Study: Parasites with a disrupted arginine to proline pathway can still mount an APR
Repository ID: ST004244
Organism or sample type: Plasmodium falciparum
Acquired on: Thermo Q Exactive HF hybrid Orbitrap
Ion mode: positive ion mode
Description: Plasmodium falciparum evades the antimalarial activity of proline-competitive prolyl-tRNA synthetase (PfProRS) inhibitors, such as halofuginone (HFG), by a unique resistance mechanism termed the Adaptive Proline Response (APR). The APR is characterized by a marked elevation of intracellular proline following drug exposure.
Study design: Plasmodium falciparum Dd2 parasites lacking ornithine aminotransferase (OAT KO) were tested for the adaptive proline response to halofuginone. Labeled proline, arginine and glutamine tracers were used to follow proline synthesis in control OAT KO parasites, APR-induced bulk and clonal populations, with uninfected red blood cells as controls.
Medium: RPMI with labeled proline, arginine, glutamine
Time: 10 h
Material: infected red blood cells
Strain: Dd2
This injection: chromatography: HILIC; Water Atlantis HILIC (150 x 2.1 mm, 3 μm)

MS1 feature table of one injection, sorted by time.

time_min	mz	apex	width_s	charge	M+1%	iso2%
7.46	737.357	1.1e6	6	-	-	-
7.46	304.058	4.1e5	8	-	-	-
7.46	668.868	2.2e6	6	1	15	-
7.46	500.904	1.2e6	8	-	-	-
7.46	185.115	1.0e6	13	-	-	-
7.46	669.370	5.8e5	6	2	56	-
7.46	85.648	3.9e5	6	-	-	-
7.47	736.855	3.8e6	6	-	-	-
7.47	107.727	6.1e5	7	-	-	-
7.47	90.730	5.8e5	8	-	-	-
7.47	70.540	5.6e5	7	-	-	-
7.47	296.942	4.9e5	8	-	-	-
7.47	78.094	4.7e5	6	-	-	-
7.47	107.728	4.5e5	7	-	-	-
7.47	90.731	3.9e5	7	-	-	-
7.48	703.363	8.2e5	6	-	-	-
7.49	499.904	3.3e6	7	-	-	-
7.49	91.980	1.5e6	8	-	-	-
7.49	132.003	6.0e5	8	-	-	-
7.49	771.350	9.5e5	6	1	22	-
7.49	636.879	7.7e5	7	-	-	-
7.49	430.897	5.8e5	6	-	-	-
7.49	737.858	5.3e5	4	-	-	-
7.49	430.899	4.6e5	4	-	-	-
7.49	600.881	4.0e5	3	-	-	-
7.50	160.968	6.8e5	8	-	-	-
7.50	226.971	4.6e5	2	-	-	-
7.50	226.946	3.6e6	4	-	-	-
7.50	772.853	5.1e5	5	-	-	-
7.51	226.959	2.4e6	3	-	-	-
7.51	364.929	1.4e6	8	-	-	-
7.51	226.942	1.3e6	5	-	-	-
7.51	158.968	5.6e5	2	-	-	-
7.51	362.914	4.6e5	4	-	-	-
7.51	430.930	4.8e5	7	-	-	-
7.52	226.956	2.0e6	3	-	-	-
7.52	227.015	4.8e5	8	-	-	-
7.53	226.887	4.9e5	9	-	-	-
7.53	158.960	5.0e5	3	-	-	-
7.53	226.971	4.5e5	2	-	-	-
7.54	100.075	1.9e6	1	-	-	-
7.55	216.922	2.0e6	1	-	-	-
7.55	420.884	8.1e5	1	-	-	-
7.55	218.919	6.8e5	1	-	-	-
7.55	352.896	6.4e5	1	-	-	-
7.55	488.872	4.6e5	1	-	-	-
7.56	196.169	2.1e6	3	-	-	-
7.56	102.128	7.2e5	8	-	-	-
7.57	158.027	1.7e6	4	-	-	-
7.58	198.185	3.3e6	4	-	-	-
7.59	226.945	9.0e5	5	-	-	-
7.59	124.087	5.9e5	6	1	8	-
7.59	74.096	1.8e6	4	-	-	-
7.60	227.954	3.7e6	1	-	-	-
7.60	100.075	2.3e6	4	-	-	-
7.60	198.185	3.4e6	3	-	-	-
7.60	164.930	7.7e5	2	-	-	-
7.60	118.086	4.5e5	3	-	-	-
7.61	74.096	2.0e6	1	-	-	-
7.61	118.123	7.1e5	8	1	9	-
7.62	80.131	2.5e6	2	-	-	-
7.62	118.065	5.2e5	8	-	-	-
7.62	306.074	2.2e6	5	1	8	-
7.62	238.087	5.7e5	3	-	-	-
7.63	196.169	2.4e6	3	-	-	-
7.63	186.912	1.1e6	1	-	-	-
7.63	118.086	5.4e5	4	1	9	-
7.63	80.131	3.0e6	2	1	5	-
7.63	100.075	2.2e6	3	-	-	-
7.63	124.937	4.7e5	1	-	-	-
7.64	186.912	1.8e6	1	-	-	-
7.65	436.879	2.4e6	8	1	5	-
7.65	526.848	1.4e6	4	1	7	3
7.65	458.861	1.3e6	7	1	6	-
7.65	504.866	1.3e6	6	-	-	-
7.65	594.835	1.0e6	5	1	8	-
7.65	662.822	5.4e5	5	1	9	-
7.65	730.809	5.2e5	3	-	-	-
7.65	368.891	2.0e6	8	1	4	3
7.65	390.873	1.8e6	8	1	4	-
7.65	222.148	1.3e6	3	1	18	-
7.66	158.027	1.6e6	4	-	-	-
7.66	236.071	1.2e6	9	-	-	-
7.66	124.087	6.2e5	3	-	-	-
7.66	196.169	2.6e6	3	-	-	-
7.66	646.806	5.0e5	7	-	-	-
7.67	186.912	1.8e6	7	-	-	-
7.67	578.819	7.6e5	7	-	-	-
7.67	74.096	2.5e6	3	-	-	-
7.68	352.875	3.0e6	7	-	-	-
7.68	306.870	2.8e6	6	-	-	-
7.68	442.845	2.4e6	6	-	-	-
7.68	404.847	1.9e6	5	-	-	-
7.68	124.937	1.6e6	6	-	-	-
7.68	426.828	1.4e6	5	-	-	-
7.68	194.115	1.1e6	2	1	10	-
7.68	278.922	9.6e5	8	-	-	-
7.68	185.115	7.4e5	6	-	-	-
7.68	516.798	6.9e5	5	-	-	-
7.68	494.816	6.7e5	5	-	-	-
7.68	584.785	5.8e5	6	-	-	-
7.68	684.344	5.8e5	4	1	28	-
7.68	793.542	3.9e5	5	1	41	-
7.69	382.865	2.7e6	5	-	-	-
7.69	510.832	1.4e6	7	-	-	-
7.69	244.896	6.2e5	6	-	-	-
7.69	502.824	5.8e5	4	-	-	-
7.69	616.357	4.9e5	4	1	31	-
7.69	448.810	4.4e5	6	-	-	-
7.69	524.806	4.4e5	4	-	-	-
7.69	546.788	4.3e5	4	-	-	-
7.69	330.893	4.2e5	7	-	-	-
7.69	194.115	9.3e5	7	1	11	-
7.69	158.027	1.4e6	1	-	-	-
7.69	144.982	6.7e5	15	-	-	-
7.71	198.185	3.7e6	2	-	-	-
7.71	100.075	2.7e6	6	-	-	-
7.71	124.087	7.5e5	9	-	-	-
7.71	141.000	6.2e5	13	-	-	-
7.71	288.289	4.7e5	32	1	22	-
7.72	118.065	5.8e5	8	-	-	-
7.72	102.128	4.4e5	12	-	-	-
7.72	74.096	2.8e6	3	1	5	-
7.73	108.084	3.3e6	1	-	-	-
7.73	158.027	1.6e6	4	-	-	-
7.73	216.085	1.1e6	12	-	-	-
7.73	148.034	6.4e5	1	-	-	-
7.73	86.060	6.2e5	1	-	-	-
7.74	196.169	2.9e6	15	-	-	-
7.74	288.022	1.3e6	2	1	4	-
7.74	194.138	7.8e5	4	1	9	-
7.74	126.136	7.4e5	5	-	-	-
7.74	106.086	5.9e5	5	-	-	-
7.74	544.337	5.7e5	3	1	28	-
7.74	130.159	5.5e5	14	-	-	-
7.74	612.323	5.0e5	3	1	29	-
7.75	104.070	3.2e6	3	1	5	2
7.75	91.057	1.8e6	2	-	-	-
7.75	152.048	1.7e6	1	-	-	-
7.75	90.073	1.6e6	2	-	-	-
7.75	87.044	1.1e6	2	1	5	-
7.75	148.034	1.1e6	2	1	6	-
7.75	284.009	8.1e5	2	-	-	-
7.76	522.355	4.1e5	3	1	26	-
7.76	87.044	8.9e5	2	1	6	-
7.76	100.075	2.6e6	3	-	-	-
7.77	106.950	6.5e5	1	-	-	-
7.78	74.096	2.6e6	4	-	-	-
7.79	122.925	2.5e6	1	-	-	-
7.79	190.912	5.5e5	1	-	-	-
7.79	216.085	1.2e6	4	-	-	-
7.79	141.000	6.9e5	4	-	-	-
7.80	158.922	2.7e6	2	-	-	-
7.80	196.878	2.4e6	1	-	-	-
7.80	248.891	2.1e6	2	1	2	8
7.80	106.950	1.9e6	2	-	-	-
7.80	158.027	1.8e6	2	-	-	-
7.80	197.041	1.6e6	2	-	-	-
7.80	174.938	1.5e6	2	1	3	-
7.80	378.899	1.3e6	5	-	-	-
7.80	148.060	1.3e6	1	-	-	-
7.80	316.878	1.2e6	5	1	3	8
7.80	446.887	8.8e5	4	1	10	8
7.80	338.860	7.9e5	3	-	-	-
7.80	270.873	7.0e5	5	-	-	-
7.80	278.880	6.8e5	8	-	-	-
7.80	300.862	6.7e5	3	-	-	-
7.80	287.010	5.1e5	3	-	-	-
7.80	452.853	4.2e5	3	-	-	-
7.80	384.865	4.1e5	3	-	-	-
7.80	74.096	2.3e6	1	-	-	-
7.80	219.023	8.7e5	3	-	-	-
7.80	212.851	4.5e5	1	-	-	-
7.80	206.886	4.4e5	1	-	-	-
7.80	198.876	6.0e5	1	-	-	-
7.81	158.922	3.5e6	6	-	-	-
7.81	248.891	2.3e6	5	-	-	-
7.81	124.923	1.8e6	1	-	-	-
7.81	174.938	1.8e6	4	1	2	7
7.81	310.912	1.0e6	8	1	5	8
7.81	354.834	5.7e5	6	-	-	-
7.81	182.902	5.1e5	8	-	-	-
7.81	192.024	5.0e5	3	-	-	-
7.81	148.060	1.6e6	3	1	6	-
7.81	135.067	1.2e6	2	-	-	-
7.81	332.852	1.1e6	6	-	-	-
7.81	462.861	9.8e5	6	1	8	12
7.81	302.984	7.2e5	3	-	-	-
7.81	400.839	4.4e5	6	-	-	-
7.81	286.846	4.1e5	6	-	-	-
7.82	174.896	1.9e6	2	-	-	-
7.82	213.015	1.6e6	2	-	-	-
7.82	394.873	1.3e6	6	-	-	-
7.82	234.996	1.1e6	3	-	-	-
7.82	250.970	7.2e5	3	-	-	-
7.82	318.957	5.8e5	3	-	-	-
7.82	88.058	5.2e5	3	-	-	-
7.82	198.185	3.5e6	3	-	-	-
7.82	326.886	1.3e6	5	1	6	-
7.82	228.989	5.0e5	3	-	-	-
7.83	124.923	2.7e6	2	-	-	-
7.83	252.045	8.8e5	6	-	-	-
7.83	342.860	1.1e6	4	1	7	24
7.83	348.826	8.0e5	4	-	-	-
7.83	198.876	7.5e5	4	-	-	-
7.84	190.912	3.6e6	5	1	2	14
7.84	74.096	2.3e6	3	-	-	-
7.84	174.896	2.2e6	3	-	-	-
7.84	212.852	2.2e6	3	-	-	-
7.84	206.886	1.8e6	4	-	-	-
7.84	264.865	1.5e6	6	-	-	-
7.84	410.847	1.3e6	4	-	-	-
7.84	290.846	1.1e6	3	1	5	30
7.84	478.835	9.2e5	4	1	8	22
7.84	280.838	7.1e5	4	-	-	-
7.84	426.821	6.7e5	3	1	6	31
7.84	494.809	6.7e5	4	1	9	30
7.84	214.850	5.1e5	4	-	-	-
7.84	358.834	4.6e5	3	-	-	-
7.84	416.813	4.4e5	5	-	-	-
7.84	208.884	4.2e5	3	-	-	-
7.85	216.085	9.4e5	4	-	-	-
7.86	104.107	3.0e6	2	-	-	-
7.86	164.128	4.6e5	1	-	-	-
7.87	106.950	1.6e6	2	-	-	-
7.87	188.068	9.2e5	1	-	-	-
7.87	124.087	7.3e5	4	-	-	-
7.88	158.027	1.5e6	2	-	-	-
7.88	74.096	2.3e6	2	-	-	-
7.88	532.337	1.1e6	4	1	32	6
7.88	153.077	1.0e6	1	-	-	-
7.88	118.065	5.6e5	6	-	-	-
7.89	144.982	5.8e5	2	-	-	-
7.89	198.185	3.7e6	4	-	-	-
7.89	106.950	1.3e6	4	-	-	-
7.90	90.976	3.3e6	3	-	-	-
7.90	150.112	2.3e6	3	1	7	-
7.90	255.097	1.9e6	2	1	12	-
7.90	188.068	1.4e6	2	1	6	8
7.90	158.964	1.3e6	3	-	-	-
7.90	248.891	1.3e6	5	-	-	-
7.90	74.096	2.6e6	1	-	-	-
7.90	164.128	2.0e6	3	1	7	-
7.90	172.094	1.2e6	3	1	7	-
7.90	123.055	1.0e6	3	1	7	-
7.91	158.027	1.6e6	2	-	-	-
7.91	130.159	5.6e5	8	-	-	-
7.92	90.976	3.2e6	1	-	-	-
7.92	141.000	6.4e5	3	-	-	-
7.93	74.096	2.5e6	3	-	-	-
7.93	172.094	9.7e5	2	-	-	-
7.93	123.055	8.9e5	2	-	-	-
7.93	164.930	3.4e6	4	-	-	-
7.93	104.107	1.5e6	2	-	-	-
7.93	158.964	1.3e6	4	1	3	-
7.93	190.912	5.8e5	3	-	-	-
7.94	130.159	5.4e5	1	-	-	-
7.94	232.917	8.9e5	1	-	-	-
7.95	100.075	3.0e6	2	-	-	-
7.95	90.976	3.3e6	3	-	-	-
7.97	141.000	5.9e5	1	-	-	-
7.97	226.951	3.5e6	3	-	-	-
7.97	74.096	2.5e6	1	-	-	-
7.97	144.982	7.4e5	1	1	6	49
7.98	124.087	8.0e5	5	-	-	-
7.98	232.917	7.9e5	6	-	-	-
7.98	104.107	5.6e5	5	-	-	-
7.98	100.075	2.9e6	2	-	-	-
7.98	216.085	1.0e6	8	-	-	-
7.98	187.225	9.5e5	1	-	-	-
7.99	90.976	2.7e6	5	-	-	-
7.99	242.925	1.9e6	2	-	-	-
7.99	74.096	2.6e6	4	-	-	-
7.99	164.930	2.5e6	2	-	-	-
7.99	348.069	2.4e6	6	-	-	-
7.99	187.225	1.2e6	1	-	-	-
7.99	163.133	9.2e5	37	-	-	-
7.99	370.051	8.8e5	6	-	-	-
7.99	124.087	8.3e5	1	-	-	-
8.01	141.000	5.8e5	1	-	-	-
8.02	100.075	3.0e6	5	-	-	-
8.02	164.930	2.5e6	2	-	-	-
8.02	226.951	2.3e6	4	-	-	-
8.02	180.904	1.3e6	4	-	-	-
8.02	187.225	1.1e6	1	-	-	-
8.02	124.087	8.3e5	9	-	-	-
8.02	130.159	6.2e5	2	-	-	-
8.02	210.089	4.6e5	9	1	12	8
8.03	158.922	6.1e5	2	-	-	-
8.03	158.027	1.6e6	2	-	-	-
8.04	74.096	2.5e6	2	-	-	-
8.04	187.225	1.2e6	4	-	-	-
8.04	120.102	8.9e5	2	-	-	-
8.04	144.982	5.4e5	2	-	-	-
8.05	261.087	3.3e6	1	-	-	-
8.05	90.091	5.2e5	3	-	-	-
8.05	196.169	3.1e6	9	-	-	-
8.05	120.102	1.2e6	1	-	-	-
8.08	120.102	1.2e6	3	-	-	-
8.08	367.030	6.8e5	4	1	11	12
8.08	419.044	5.0e5	3	-	-	-
8.08	351.056	1.8e6	7	1	10	4
8.08	575.097	9.4e5	2	-	-	-
8.08	239.127	5.4e5	1	-	-	-
8.09	559.123	2.1e6	3	1	17	15
8.09	231.116	8.5e5	43	-	-	-
8.09	118.065	7.7e5	17	-	-	-
8.09	543.150	2.3e6	6	-	-	-
8.09	132.065	1.0e6	4	-	-	-
8.09	302.113	9.1e5	4	-	-	-
8.09	403.027	4.7e5	7	-	-	-
8.09	480.203	4.3e5	4	-	-	-
8.10	517.156	1.3e6	3	-	-	-
8.10	797.221	5.2e5	3	-	-	-
8.10	240.103	3.3e6	4	-	-	-
8.10	284.163	1.4e6	7	1	12	-
8.10	199.188	6.6e5	11	-	-	-
8.10	278.058	5.0e5	3	-	-	-
8.11	134.045	4.9e5	8	-	-	-
8.11	152.037	4.3e5	4	-	-	-
8.11	537.142	3.2e6	4	1	20	13
8.11	522.172	1.3e6	4	1	18	-
8.11	715.301	8.0e5	2	1	32	-
8.11	775.239	6.7e5	3	1	37	-
8.12	759.265	3.2e6	3	1	31	13
8.12	781.247	1.6e6	3	1	34	14
8.12	262.084	1.2e6	3	1	15	-
8.12	262.087	1.0e6	4	-	-	-
8.12	278.060	6.4e5	3	-	-	-
8.12	99.091	5.7e5	3	-	-	-
8.12	523.163	6.7e5	4	-	-	-
8.12	753.257	4.5e5	3	-	-	-
8.12	131.118	1.1e6	6	-	-	-
8.12	280.063	4.2e5	2	-	-	-
8.14	158.027	2.5e6	7	1	10	5
8.14	74.096	1.9e6	4	-	-	-
8.14	141.000	8.5e5	4	-	-	-
8.14	133.061	1.6e6	4	1	7	-
8.14	575.097	7.1e5	3	1	19	24
8.15	216.085	1.5e6	10	-	-	-
8.15	134.117	5.3e5	4	-	-	-
8.15	279.059	1.5e6	1	1	6	-
8.16	192.123	4.2e5	4	-	-	-
8.17	124.087	1.3e6	2	-	-	-
8.17	100.075	3.2e6	2	-	-	-
8.17	164.930	8.0e5	3	-	-	-
8.18	74.096	2.2e6	2	-	-	-
8.18	226.951	6.9e5	12	-	-	-
8.19	144.982	6.6e5	4	-	-	-
8.19	74.096	2.5e6	2	-	-	-
8.19	124.087	2.3e6	1	-	-	-
8.19	187.225	1.1e6	1	-	-	-
8.19	164.930	9.2e5	3	-	-	-
8.19	141.000	8.9e5	1	-	-	-
8.20	158.027	2.3e6	6	-	-	-
8.20	216.085	1.3e6	9	-	-	-
8.20	100.075	3.3e6	6	-	-	-
8.21	141.000	6.4e5	2	-	-	-
8.21	118.086	4.9e5	7	-	-	-
8.23	152.093	8.5e5	2	-	-	-
8.23	144.982	8.5e5	2	-	-	-
8.23	187.225	1.1e6	1	-	-	-
8.23	163.133	8.6e5	5	-	-	-
8.24	118.065	6.9e5	3	-	-	-
8.24	135.067	5.0e5	3	-	-	-
8.25	130.159	6.2e5	2	-	-	-
8.25	102.128	4.2e5	16	-	-	-
8.25	152.093	1.1e6	1	-	-	-
8.25	164.930	7.8e5	8	-	-	-
8.26	196.169	3.7e6	25	1	14	-
8.26	74.096	2.5e6	5	-	-	-
8.26	117.068	5.5e5	1	1	12	-
8.27	192.123	6.1e5	1	-	-	-
8.27	102.128	4.0e5	1	-	-	-
8.28	158.027	2.0e6	3	-	-	-
8.28	144.982	1.0e6	2	-	-	-
8.28	141.958	5.0e5	1	-	-	-
8.28	146.980	4.5e5	13	-	-	-
8.28	182.985	4.3e5	1	-	-	-
8.29	160.034	4.4e5	3	-	-	-
8.30	117.068	2.9e6	3	1	5	-
8.30	142.948	1.1e6	3	-	-	-
8.30	219.134	5.2e5	4	-	-	-
8.31	247.173	4.2e5	6	-	-	-
8.31	187.225	1.2e6	3	-	-	-
8.31	118.086	5.7e5	5	-	-	-
8.31	203.139	4.2e5	4	-	-	-
8.32	100.075	3.3e6	2	-	-	-
8.32	144.982	8.7e5	4	-	-	-
8.32	247.159	4.4e5	7	-	-	-
8.33	385.128	3.8e5	4	1	23	-
8.33	102.128	4.3e5	7	-	-	-
8.34	248.164	1.5e6	11	1	14	-
8.34	130.159	6.4e5	1	-	-	-
8.34	141.000	6.2e5	2	-	-	-
8.35	74.096	2.5e6	3	-	-	-
8.35	172.133	5.0e5	17	-	-	-
8.35	206.140	4.9e5	8	-	-	-
8.35	100.075	3.3e6	2	-	-	-
8.35	142.948	9.5e5	3	-	-	-
